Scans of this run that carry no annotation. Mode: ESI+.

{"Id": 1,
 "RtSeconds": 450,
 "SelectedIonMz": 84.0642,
 "x": [56.0502],
 "intensity": [999]}

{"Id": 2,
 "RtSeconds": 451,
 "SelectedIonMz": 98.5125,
 "x": [56.9655, 57.0454, 70.0656, 71.0610],
 "intensity": [999, 178, 61, 33]}

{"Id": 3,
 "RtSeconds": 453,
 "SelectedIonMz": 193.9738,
 "x": [58.0658, 107.0493, 135.0441],
 "intensity": [236, 155, 999]}

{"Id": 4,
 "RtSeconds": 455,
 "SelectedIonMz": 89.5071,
 "x": [54.8726, 61.0291, 63.7561, 72.0451, 72.0813, 72.2982],
 "intensity": [56, 152, 54, 322, 999, 75]}

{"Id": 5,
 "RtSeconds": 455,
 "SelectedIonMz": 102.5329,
 "x": [56.9655, 70.0131, 79.0183, 88.0235],
 "intensity": [999, 96, 417, 178]}

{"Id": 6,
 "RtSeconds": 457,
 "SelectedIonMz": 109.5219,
 "x": [69.0452, 72.9375, 77.9992, 86.0069, 87.0044, 90.9481, 96.0095, 98.0139],
 "intensity": [43, 35, 135, 36, 999, 33, 119, 64]}

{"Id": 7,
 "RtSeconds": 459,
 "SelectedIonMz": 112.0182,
 "x": [56.9655, 61.0401, 70.0657, 77.0132, 79.9972, 89.0023, 95.0242, 98.0076, 100.0119, 100.0294, 101.0117, 112.0183],
 "intensity": [64, 32, 48, 64, 32, 999, 41, 529, 45, 40, 42, 280]}

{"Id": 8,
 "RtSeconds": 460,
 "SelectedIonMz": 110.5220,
 "x": [56.9655, 69.0453, 72.9375, 77.9991, 87.0044, 88.0046, 88.0233, 90.9482, 96.0095, 97.0098, 99.0141],
 "intensity": [42, 72, 83, 128, 999, 366, 53, 49, 107, 202, 84]}

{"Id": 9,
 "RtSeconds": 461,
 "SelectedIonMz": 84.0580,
 "x": [56.0502, 84.0560],
 "intensity": [543, 999]}

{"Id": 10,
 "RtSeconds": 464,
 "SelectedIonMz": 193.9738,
 "x": [58.0658, 107.0492, 135.0439, 170.9568],
 "intensity": [247, 206, 999, 33]}

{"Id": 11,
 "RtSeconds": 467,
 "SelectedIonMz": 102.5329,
 "x": [56.9655, 69.9789, 70.0132, 79.0183, 88.0234],
 "intensity": [999, 135, 110, 368, 163]}

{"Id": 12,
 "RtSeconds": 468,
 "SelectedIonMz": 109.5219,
 "x": [69.0453, 72.9377, 77.9992, 86.0066, 87.0044, 90.9483, 96.0096, 98.0137],
 "intensity": [57, 52, 166, 44, 999, 40, 89, 56]}

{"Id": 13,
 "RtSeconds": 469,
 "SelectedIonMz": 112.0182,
 "x": [56.9655, 59.9307, 77.0132, 84.0813, 88.0045, 89.0023, 95.0243, 98.0076, 101.0114, 112.0182],
 "intensity": [53, 32, 60, 32, 118, 999, 36, 650, 31, 263]}

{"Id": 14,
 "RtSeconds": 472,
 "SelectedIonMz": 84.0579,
 "x": [52.9904, 56.0502, 71.0451, 84.0559],
 "intensity": [29, 436, 28, 999]}

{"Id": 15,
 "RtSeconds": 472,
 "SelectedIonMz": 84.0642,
 "x": [56.0502, 67.0550, 69.0580, 80.9039],
 "intensity": [999, 67, 76, 58]}

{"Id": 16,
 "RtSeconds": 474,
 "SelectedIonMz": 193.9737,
 "x": [58.0658, 107.0494, 135.0440, 176.0706],
 "intensity": [284, 174, 999, 36]}

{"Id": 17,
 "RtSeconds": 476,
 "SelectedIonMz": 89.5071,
 "x": [53.0490, 61.0290, 72.0448, 72.0813],
 "intensity": [67, 158, 73, 999]}

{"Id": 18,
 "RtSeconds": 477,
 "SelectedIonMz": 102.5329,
 "x": [56.9655, 70.0133, 79.0184, 88.0235],
 "intensity": [999, 48, 328, 203]}

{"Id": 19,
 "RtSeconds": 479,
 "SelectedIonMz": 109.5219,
 "x": [69.0453, 72.9376, 77.9992, 86.0069, 87.0044, 93.0451, 96.0096, 98.0139],
 "intensity": [64, 45, 104, 41, 999, 35, 127, 97]}

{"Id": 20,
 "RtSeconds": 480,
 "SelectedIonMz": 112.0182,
 "x": [59.9309, 69.9501, 88.0047, 89.0024, 97.0101, 98.0076, 112.0182],
 "intensity": [32, 139, 38, 999, 31, 581, 301]}

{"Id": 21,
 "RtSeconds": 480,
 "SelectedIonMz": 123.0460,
 "x": [56.9655, 70.0133, 79.0184, 80.0169, 80.0499, 81.0703, 82.0655, 88.0233, 95.0496],
 "intensity": [999, 584, 857, 454, 992, 502, 586, 852, 652]}

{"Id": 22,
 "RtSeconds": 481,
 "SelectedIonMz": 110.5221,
 "x": [69.0453, 72.9376, 77.9992, 87.0044, 88.0046, 90.9481, 96.0096, 97.0098, 99.0139],
 "intensity": [135, 64, 125, 999, 879, 44, 128, 498, 87]}

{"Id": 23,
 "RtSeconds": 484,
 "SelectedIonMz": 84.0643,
 "x": [56.0501, 67.0548],
 "intensity": [999, 57]}

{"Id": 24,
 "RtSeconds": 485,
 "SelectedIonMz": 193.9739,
 "x": [58.0658, 107.0494, 135.0440],
 "intensity": [231, 180, 999]}

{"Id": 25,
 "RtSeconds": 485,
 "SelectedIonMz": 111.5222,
 "x": [84.8851, 88.0047, 89.0023, 97.0099, 98.0075, 107.0127],
 "intensity": [32, 999, 557, 547, 228, 41]}

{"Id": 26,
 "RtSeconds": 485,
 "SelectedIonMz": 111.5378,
 "x": [88.0046, 89.0024, 97.0100, 98.0076, 100.0111],
 "intensity": [999, 880, 436, 424, 82]}

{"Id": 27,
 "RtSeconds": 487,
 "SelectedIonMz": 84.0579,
 "x": [56.0502, 84.0560],
 "intensity": [565, 999]}

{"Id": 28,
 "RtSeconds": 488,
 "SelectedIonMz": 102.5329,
 "x": [56.9655, 70.0132, 79.0183, 88.0235],
 "intensity": [999, 115, 390, 176]}

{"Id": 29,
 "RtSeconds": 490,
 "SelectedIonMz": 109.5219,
 "x": [67.0548, 69.0452, 72.9376, 77.9991, 86.0066, 87.0044, 90.9481, 93.0451, 96.0097, 98.0139],
 "intensity": [40, 94, 43, 138, 31, 999, 31, 44, 104, 116]}

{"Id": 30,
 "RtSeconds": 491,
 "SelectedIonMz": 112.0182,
 "x": [88.0045, 89.0023, 98.0076, 100.0116, 112.0180],
 "intensity": [32, 999, 584, 32, 264]}

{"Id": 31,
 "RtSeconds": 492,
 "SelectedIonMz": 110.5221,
 "x": [57.9355, 69.0454, 70.0405, 70.0657, 72.9377, 77.9991, 78.9990, 83.0608, 87.0044, 88.0046, 90.9483, 93.0451, 96.0096, 97.0098, 99.0138, 106.0150],
 "intensity": [32, 116, 35, 39, 39, 75, 73, 37, 693, 999, 40, 38, 84, 499, 79, 45]}

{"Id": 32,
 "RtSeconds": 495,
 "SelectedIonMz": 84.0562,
 "x": [56.0502, 84.0561],
 "intensity": [492, 999]}

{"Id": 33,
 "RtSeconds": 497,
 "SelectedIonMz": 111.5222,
 "x": [88.0046, 89.0024, 97.0098, 98.0075],
 "intensity": [999, 452, 597, 306]}

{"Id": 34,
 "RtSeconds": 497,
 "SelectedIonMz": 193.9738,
 "x": [58.0659, 107.0494, 135.0441],
 "intensity": [262, 181, 999]}

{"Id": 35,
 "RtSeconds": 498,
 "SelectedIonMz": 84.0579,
 "x": [53.9215, 56.0501, 84.0560],
 "intensity": [24, 517, 999]}

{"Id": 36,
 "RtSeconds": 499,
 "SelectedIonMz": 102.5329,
 "x": [56.9655, 70.0131, 71.9082, 79.0184, 88.0235],
 "intensity": [999, 50, 36, 260, 179]}

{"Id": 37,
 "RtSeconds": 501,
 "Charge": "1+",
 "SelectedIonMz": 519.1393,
 "x": [73.0473, 91.0577, 114.0734, 149.0447, 167.0553, 190.0711, 225.0425, 239.0952, 266.9982, 281.0504, 283.0294, 299.0610, 344.9758, 359.0286, 415.0363],
 "intensity": [325, 562, 129, 239, 438, 64, 124, 61, 161, 155, 272, 999, 224, 104, 176]}

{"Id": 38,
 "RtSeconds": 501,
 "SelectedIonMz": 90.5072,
 "x": [62.0609, 71.9339, 72.0813, 73.0287],
 "intensity": [58, 70, 999, 49]}

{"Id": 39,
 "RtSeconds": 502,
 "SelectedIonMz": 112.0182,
 "x": [79.9971, 88.0047, 89.0023, 97.0099, 98.0076, 101.0111, 112.0181],
 "intensity": [67, 86, 999, 61, 562, 63, 300]}

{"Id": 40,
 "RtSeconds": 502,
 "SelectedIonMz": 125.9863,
 "x": [84.9601, 85.0765, 102.9706, 125.9863],
 "intensity": [999, 44, 129, 91]}

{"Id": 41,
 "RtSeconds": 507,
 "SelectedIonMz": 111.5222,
 "x": [70.0657, 88.0046, 89.0023, 97.0099, 98.0074, 100.0121],
 "intensity": [58, 999, 472, 585, 321, 54]}

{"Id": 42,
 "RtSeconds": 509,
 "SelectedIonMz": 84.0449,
 "x": [56.0502, 84.0448],
 "intensity": [186, 999]}

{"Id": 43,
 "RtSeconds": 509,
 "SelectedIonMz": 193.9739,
 "x": [58.0658, 107.0493, 135.0441],
 "intensity": [290, 184, 999]}

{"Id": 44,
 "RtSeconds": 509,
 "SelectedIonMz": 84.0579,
 "x": [56.0503, 84.0560],
 "intensity": [465, 999]}

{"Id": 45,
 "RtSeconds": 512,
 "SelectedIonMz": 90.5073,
 "x": [70.0655, 72.0814, 76.8400],
 "intensity": [44, 999, 51]}

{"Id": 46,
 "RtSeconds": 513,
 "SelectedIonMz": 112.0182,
 "x": [88.0045, 89.0023, 98.0075, 100.0139, 112.0180],
 "intensity": [73, 999, 612, 66, 306]}

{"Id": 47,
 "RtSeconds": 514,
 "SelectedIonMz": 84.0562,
 "x": [56.0502, 84.0559],
 "intensity": [412, 999]}

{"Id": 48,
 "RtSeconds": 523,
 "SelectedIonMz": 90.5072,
 "x": [65.9190, 70.0657, 72.0813],
 "intensity": [52, 57, 999]}

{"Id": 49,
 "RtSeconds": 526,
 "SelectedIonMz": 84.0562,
 "x": [56.0502, 57.0536, 73.0419, 84.0559],
 "intensity": [459, 130, 29, 999]}

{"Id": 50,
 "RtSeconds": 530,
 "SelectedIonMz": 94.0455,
 "x": [55.0119, 71.0296, 80.0347, 83.0392, 94.0454],
 "intensity": [44, 999, 84, 51, 78]}

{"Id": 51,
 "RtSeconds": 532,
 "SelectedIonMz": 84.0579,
 "x": [56.0502, 57.0536, 67.0549, 84.0560],
 "intensity": [415, 195, 30, 999]}

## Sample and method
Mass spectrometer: Q Exactive Plus
Run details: material: backyard soil; setting: city: Newalla; state: OK; extract: methanol/dichloromethane/ethyl acetate/acetonitrile 1:1:1:1; method: C18 reverse phase, positive mode, Q Exactive Plus
Data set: Universtiy of Oklahoma USA soils 2019
